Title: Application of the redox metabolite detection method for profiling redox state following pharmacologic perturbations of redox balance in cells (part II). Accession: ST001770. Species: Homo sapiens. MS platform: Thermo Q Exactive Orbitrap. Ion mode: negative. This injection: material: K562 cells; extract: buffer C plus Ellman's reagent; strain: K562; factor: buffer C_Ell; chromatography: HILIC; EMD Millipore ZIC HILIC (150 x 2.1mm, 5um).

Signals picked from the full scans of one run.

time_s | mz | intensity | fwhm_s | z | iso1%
497 | 228.951 | 1.8e5 | 11 | - | -
497 | 317.016 | 1.7e5 | 15 | - | -
497 | 528.079 | 1.6e5 | 16 | 1 | 14
497 | 680.954 | 1.5e5 | 19 | 1 | 18
497 | 341.055 | 1.5e5 | 9 | - | -
497 | 380.089 | 1.4e5 | 11 | - | -
497 | 399.096 | 1.4e5 | 16 | - | -
497 | 353.054 | 1.3e5 | 16 | - | -
497 | 414.969 | 1.3e5 | 16 | - | -
497 | 322.994 | 1.3e5 | 17 | - | -
497 | 614.983 | 1.1e5 | 12 | - | -
497 | 185.155 | 1.1e5 | 13 | - | -
497 | 259.985 | 1.1e5 | 6 | - | -
497 | 317.022 | 9.7e4 | 13 | - | -
497 | 254.933 | 8.9e4 | 6 | - | -
497 | 426.937 | 8.4e4 | 15 | - | -
497 | 446.991 | 8.4e4 | 13 | - | -
497 | 507.056 | 8.3e4 | 11 | - | -
497 | 369.050 | 7.7e4 | 9 | - | -
497 | 269.249 | 7.5e4 | 6 | - | -
497 | 397.045 | 7.5e4 | 6 | - | -
497 | 316.928 | 7.3e4 | 11 | - | -
497 | 244.999 | 7.1e4 | 11 | - | -
497 | 348.981 | 7.0e4 | 6 | - | -
497 | 359.066 | 6.5e4 | 10 | - | -
497 | 674.942 | 6.5e4 | 9 | - | -
498 | 637.990 | 4.1e5 | 12 | - | -
499 | 123.999 | 6.8e5 | 17 | - | -
499 | 138.968 | 6.7e5 | 13 | - | -
499 | 74.007 | 6.7e5 | 13 | - | -
499 | 154.963 | 6.2e5 | 15 | - | -
499 | 316.972 | 5.9e5 | 14 | - | -
499 | 316.976 | 4.8e5 | 11 | - | -
499 | 108.004 | 4.8e5 | 17 | - | -
499 | 151.994 | 3.4e5 | 13 | - | -
499 | 198.986 | 3.3e5 | 17 | - | -
499 | 70.557 | 2.7e5 | 13 | - | -
499 | 226.000 | 2.6e5 | 14 | - | -
499 | 126.968 | 2.4e5 | 13 | - | -
499 | 316.966 | 2.1e5 | 11 | - | -
499 | 140.984 | 2.0e5 | 11 | - | -
499 | 70.556 | 1.6e5 | 13 | - | -
499 | 79.249 | 1.6e5 | 15 | - | -
499 | 262.996 | 1.4e5 | 14 | - | -
499 | 117.997 | 1.3e5 | 11 | - | -
499 | 694.928 | 1.2e5 | 17 | 1 | 35
499 | 316.961 | 1.1e5 | 9 | - | -
499 | 244.011 | 8.7e4 | 6 | - | -
499 | 226.018 | 8.5e4 | 6 | - | -
499 | 511.013 | 7.6e4 | 11 | - | -
499 | 352.058 | 6.2e4 | 4 | - | -
501 | 98.967 | 9.3e5 | 6 | - | -
501 | 78.919 | 4.3e5 | 17 | - | -
501 | 80.917 | 4.1e5 | 19 | - | -
501 | 547.975 | 3.2e5 | 14 | 1 | 20
501 | 491.008 | 3.2e5 | 17 | 1 | 30
501 | 639.000 | 2.8e5 | 12 | 1 | 26
501 | 465.029 | 1.6e5 | 14 | 1 | 7
501 | 260.998 | 1.5e5 | 13 | - | -
501 | 660.981 | 1.2e5 | 12 | - | -
501 | 356.972 | 1.1e5 | 3 | - | -
501 | 397.009 | 1.1e5 | 11 | - | -
501 | 623.726 | 1.0e5 | 6 | - | -
501 | 271.960 | 7.7e4 | 9 | - | -
501 | 277.944 | 7.1e4 | 6 | - | -
501 | 334.058 | 7.1e4 | 9 | - | -
501 | 345.105 | 6.8e4 | 9 | - | -
501 | 381.049 | 6.3e4 | 4 | - | -
502 | 507.003 | 7.5e5 | 17 | 1 | 22
502 | 296.983 | 1.5e5 | 14 | - | -
503 | 509.018 | 9.4e5 | 15 | 1 | 22
503 | 381.085 | 4.7e5 | 21 | - | -
503 | 134.895 | 2.5e5 | 26 | - | -
503 | 379.016 | 1.2e5 | 9 | - | -
503 | 390.915 | 9.5e4 | 9 | - | -
503 | 269.962 | 7.9e4 | 11 | - | -
503 | 312.993 | 6.7e4 | 13 | - | -
504 | 281.052 | 1.9e5 | 9 | - | -
505 | 309.047 | 4.2e5 | 9 | - | -
505 | 679.960 | 2.8e5 | 17 | - | -
505 | 398.915 | 2.5e5 | 10 | - | -
505 | 224.941 | 2.4e5 | 4 | - | -
505 | 396.932 | 2.3e5 | 14 | - | -
505 | 396.918 | 2.0e5 | 10 | - | -
505 | 226.939 | 1.6e5 | 6 | - | -
505 | 447.018 | 1.5e5 | 16 | - | -
505 | 462.005 | 1.2e5 | 6 | - | -
505 | 422.004 | 1.2e5 | 13 | - | -
505 | 294.983 | 1.1e5 | 6 | - | -
505 | 354.947 | 1.1e5 | 11 | - | -
505 | 170.997 | 9.9e4 | 9 | - | -
505 | 589.022 | 9.8e4 | 9 | - | -
505 | 245.125 | 9.8e4 | 10 | - | -
505 | 239.060 | 9.6e4 | 6 | - | -
505 | 365.037 | 9.3e4 | 6 | - | -
505 | 527.029 | 9.2e4 | 15 | - | -
505 | 263.041 | 8.8e4 | 9 | - | -
505 | 391.033 | 8.6e4 | 11 | - | -
505 | 229.006 | 8.1e4 | 6 | - | -
505 | 374.938 | 7.4e4 | 9 | - | -
